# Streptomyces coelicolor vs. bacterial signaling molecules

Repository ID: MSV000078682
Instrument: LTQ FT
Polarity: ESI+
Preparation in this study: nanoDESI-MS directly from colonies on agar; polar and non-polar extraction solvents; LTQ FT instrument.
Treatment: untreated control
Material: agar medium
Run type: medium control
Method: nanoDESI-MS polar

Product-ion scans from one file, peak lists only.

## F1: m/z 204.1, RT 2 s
69.1 (2), 69.8 (13), 85.9 (35), 87.0 (4), 87.9 (3), 112.9 (27), 114.0 (4), 128.9 (10), 130.1 (3), 132.0 (15), 132.9 (2), 141.0 (2), 142.9 (38), 145.1 (3), 157.1 (15), 158.0 (10), 175.1 (7), 176.0 (3), 184.9 (100), 186.0 (44), 187.0 (11)

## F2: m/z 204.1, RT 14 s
69.8 (4), 85.9 (19), 87.1 (4), 87.8 (3), 100.9 (2), 112.9 (30), 116.4 (3), 117.9 (3), 129.4 (6), 131.9 (33), 132.9 (13), 134.2 (3), 140.9 (3), 142.8 (53), 156.8 (7), 157.3 (7), 158.0 (5), 159.1 (4), 160.0 (3), 161.9 (6), 172.9 (7), 174.6 (6), 175.3 (7), 184.9 (100), 186.0 (52), 187.2 (8), 188.0 (24)

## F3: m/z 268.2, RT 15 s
86.0 (5), 108.9 (3), 111.9 (2), 127.0 (12), 153.1 (7), 154.8 (12), 169.1 (24), 169.9 (21), 172.0 (7), 177.4 (2), 184.0 (7), 197.2 (11), 198.2 (7), 211.1 (14), 212.1 (5), 221.0 (4), 222.1 (100), 223.2 (38), 239.6 (12), 240.1 (41), 241.4 (7), 249.1 (9), 250.2 (17), 251.0 (21), 252.2 (4), 260.1 (6)

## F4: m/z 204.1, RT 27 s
69.9 (24), 72.1 (3), 85.9 (40), 86.8 (3), 88.0 (2), 112.9 (40), 113.9 (3), 116.0 (5), 128.9 (8), 130.0 (3), 131.9 (28), 133.1 (4), 142.8 (42), 144.7 (4), 149.0 (2), 157.1 (25), 157.8 (6), 158.9 (3), 166.9 (4), 173.0 (4), 175.1 (7), 184.9 (100), 186.0 (52), 187.0 (25)

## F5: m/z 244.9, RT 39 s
85.9 (12), 111.8 (13), 115.9 (2), 119.9 (5), 128.9 (8), 129.9 (6), 131.9 (2), 147.0 (72), 147.9 (14), 181.0 (13), 198.1 (2), 199.0 (4), 199.9 (2), 209.0 (2), 217.0 (10), 226.0 (28), 227.0 (100), 228.0 (12), 235.3 (2)

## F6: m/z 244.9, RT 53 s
85.9 (16), 111.8 (11), 120.0 (3), 128.9 (9), 129.9 (5), 131.9 (2), 146.9 (74), 147.9 (12), 181.0 (11), 185.0 (3), 199.0 (5), 208.9 (2), 217.0 (9), 226.0 (28), 227.0 (100), 228.0 (12)

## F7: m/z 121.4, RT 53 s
72.9 (12), 74.0 (6), 74.9 (20), 92.9 (81), 93.9 (100), 102.9 (27), 103.9 (43), 107.4 (10), 109.3 (32), 110.0 (33), 112.3 (54)

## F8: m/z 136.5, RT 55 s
69.7 (3), 80.9 (29), 90.4 (4), 91.0 (6), 93.7 (4), 95.0 (8), 108.0 (5), 108.8 (11), 117.9 (4), 118.8 (100), 119.9 (20), 123.6 (2), 124.5 (3)

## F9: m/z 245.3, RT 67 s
85.9 (19), 111.9 (5), 115.9 (3), 119.9 (3), 128.9 (13), 129.9 (6), 132.0 (2), 146.9 (81), 147.9 (16), 175.0 (2), 181.0 (15), 185.0 (3), 199.0 (6), 199.9 (3), 209.0 (3), 217.0 (7), 226.0 (22), 227.0 (100), 228.1 (23), 229.1 (10), 235.4 (4)

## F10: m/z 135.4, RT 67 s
85.9 (23), 86.8 (15), 87.9 (12), 88.9 (8), 90.9 (6), 106.8 (34), 107.9 (3), 115.9 (2), 116.8 (6), 117.9 (3), 118.9 (100)

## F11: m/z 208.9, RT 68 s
69.8 (8), 83.8 (28), 109.9 (4), 111.8 (4), 124.9 (48), 136.0 (7), 137.0 (3), 137.9 (3), 139.0 (3), 140.0 (2), 152.9 (18), 162.1 (3), 163.0 (4), 163.9 (9), 165.0 (3), 165.9 (20), 167.0 (3), 180.0 (5), 181.0 (100), 190.0 (14), 191.0 (12), 192.0 (35), 199.0 (3)

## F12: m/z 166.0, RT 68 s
82.9 (6), 109.9 (100), 120.0 (6), 122.0 (4), 137.0 (2), 137.9 (23), 148.0 (10), 150.1 (2)

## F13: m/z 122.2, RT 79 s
69.9 (30), 73.9 (11), 74.9 (18), 78.9 (3), 79.8 (8), 80.8 (34), 84.0 (2), 90.9 (3), 92.9 (56), 93.9 (42), 94.8 (32), 101.9 (4), 102.9 (33), 103.9 (34), 104.8 (100), 109.3 (2), 109.9 (10), 110.9 (4), 113.3 (43), 114.0 (4), 122.4 (5)

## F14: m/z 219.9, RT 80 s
71.8 (4), 73.9 (3), 85.9 (17), 118.0 (4), 120.0 (2), 130.0 (5), 132.0 (17), 148.0 (5), 173.0 (35), 174.1 (5), 201.0 (100), 202.0 (14), 203.0 (2)

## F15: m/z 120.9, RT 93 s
71.9 (7), 73.8 (100), 74.8 (3), 90.9 (4), 92.8 (62), 94.0 (9), 101.8 (96), 102.8 (29), 103.9 (4)

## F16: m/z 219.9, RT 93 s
71.9 (5), 73.8 (5), 85.9 (14), 118.0 (4), 119.9 (4), 130.0 (3), 131.9 (10), 147.9 (3), 173.0 (28), 174.0 (3), 176.9 (2), 201.0 (100), 202.0 (18), 203.0 (3), 210.6 (3)

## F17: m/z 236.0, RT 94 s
69.8 (6), 109.9 (43), 110.9 (3), 137.9 (13), 162.0 (53), 163.0 (6), 165.4 (2), 165.9 (100), 166.9 (9), 189.9 (19), 191.0 (6), 207.0 (63), 208.0 (8), 217.0 (19), 218.0 (10)

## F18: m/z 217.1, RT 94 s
68.9 (3), 80.7 (3), 110.0 (4), 121.0 (4), 122.8 (19), 134.9 (5), 136.9 (51), 138.0 (3), 147.9 (9), 148.9 (100), 149.9 (7), 158.9 (3), 170.0 (3), 171.9 (5), 173.2 (3), 174.1 (9), 175.0 (3), 176.0 (5), 188.1 (4), 189.0 (28), 190.0 (42), 199.0 (14), 200.1 (31)

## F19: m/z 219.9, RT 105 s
71.9 (6), 73.9 (4), 86.0 (18), 89.8 (2), 117.9 (3), 120.0 (3), 129.9 (3), 131.9 (8), 147.9 (5), 173.0 (27), 174.0 (2), 176.0 (5), 191.9 (2), 201.0 (100), 202.0 (23)

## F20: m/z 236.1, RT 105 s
69.9 (7), 109.9 (43), 111.0 (3), 137.9 (12), 162.0 (52), 163.0 (6), 165.9 (100), 166.9 (8), 189.9 (17), 191.0 (6), 207.0 (59), 208.1 (6), 209.1 (2), 217.0 (17), 218.0 (8)

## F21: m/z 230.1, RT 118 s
69.9 (84), 70.9 (4), 85.9 (5), 113.9 (6), 115.0 (9), 115.9 (100), 116.9 (7), 131.9 (2), 132.8 (4), 140.9 (2), 158.9 (11), 165.9 (2), 181.0 (8), 183.0 (30), 184.0 (15), 211.0 (18), 212.0 (27), 213.0 (13)

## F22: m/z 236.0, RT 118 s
69.8 (6), 109.9 (43), 111.0 (2), 121.9 (2), 137.8 (12), 162.0 (52), 163.0 (6), 165.9 (100), 166.9 (8), 189.9 (19), 190.9 (5), 207.0 (57), 208.1 (7), 217.0 (20), 218.1 (11)

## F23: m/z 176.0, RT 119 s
59.8 (42), 71.8 (2), 111.9 (2), 114.0 (3), 115.9 (32), 128.9 (6), 129.9 (24), 157.0 (100), 158.0 (69), 158.9 (7)

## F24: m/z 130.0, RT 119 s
59.8 (19), 69.8 (100), 70.9 (9), 71.8 (26), 72.8 (2), 83.9 (7), 87.8 (10), 111.9 (25), 112.9 (4)

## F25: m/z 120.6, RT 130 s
71.8 (11), 72.9 (3), 73.8 (98), 92.8 (15), 93.9 (2), 101.9 (100), 102.9 (7)

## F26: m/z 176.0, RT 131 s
59.8 (41), 71.9 (2), 111.8 (3), 113.9 (2), 115.9 (31), 128.9 (6), 129.9 (23), 157.0 (100), 158.0 (69), 158.9 (6)

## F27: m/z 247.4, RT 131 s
83.9 (3), 85.9 (9), 87.0 (2), 114.0 (2), 115.9 (7), 117.9 (12), 129.0 (37), 129.9 (4), 132.9 (17), 147.0 (10), 147.9 (35), 149.0 (4), 157.0 (4), 175.0 (5), 181.0 (2), 182.0 (3), 183.0 (4), 186.0 (2), 187.1 (4), 200.0 (6), 201.1 (6), 202.0 (5), 204.1 (2), 211.0 (8), 212.0 (3), 218.0 (4), 219.0 (6), 228.1 (39), 229.0 (100), 230.0 (21), 231.0 (5)

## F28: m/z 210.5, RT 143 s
69.9 (21), 83.9 (6), 84.9 (3), 86.0 (10), 95.9 (13), 97.8 (5), 110.0 (3), 112.0 (4), 112.9 (3), 125.0 (13), 125.9 (16), 127.0 (7), 136.0 (3), 138.0 (3), 139.0 (5), 139.9 (4), 141.1 (6), 146.0 (5), 147.9 (3), 150.0 (6), 153.0 (3), 154.0 (6), 155.0 (7), 164.0 (9), 165.0 (6), 165.9 (14), 166.9 (10), 168.0 (5), 169.0 (21), 180.1 (3), 181.1 (11), 182.0 (45), 183.0 (100), 192.0 (32), 193.0 (45), 194.0 (24)

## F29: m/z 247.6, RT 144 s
83.9 (2), 85.9 (12), 86.8 (2), 103.9 (3), 114.9 (3), 115.8 (12), 117.8 (23), 128.9 (18), 129.9 (9), 132.1 (3), 132.9 (9), 134.0 (3), 147.0 (9), 147.9 (59), 148.9 (5), 149.9 (3), 157.8 (2), 175.1 (4), 184.1 (3), 185.0 (2), 187.2 (3), 201.0 (15), 202.0 (14), 203.0 (3), 203.9 (5), 211.0 (8), 212.0 (9), 219.0 (15), 220.0 (4), 229.0 (100), 229.9 (73), 231.0 (17), 239.0 (6)

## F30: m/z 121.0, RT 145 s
71.8 (8), 73.8 (97), 74.9 (4), 92.9 (21), 94.0 (2), 101.9 (100), 102.9 (17)
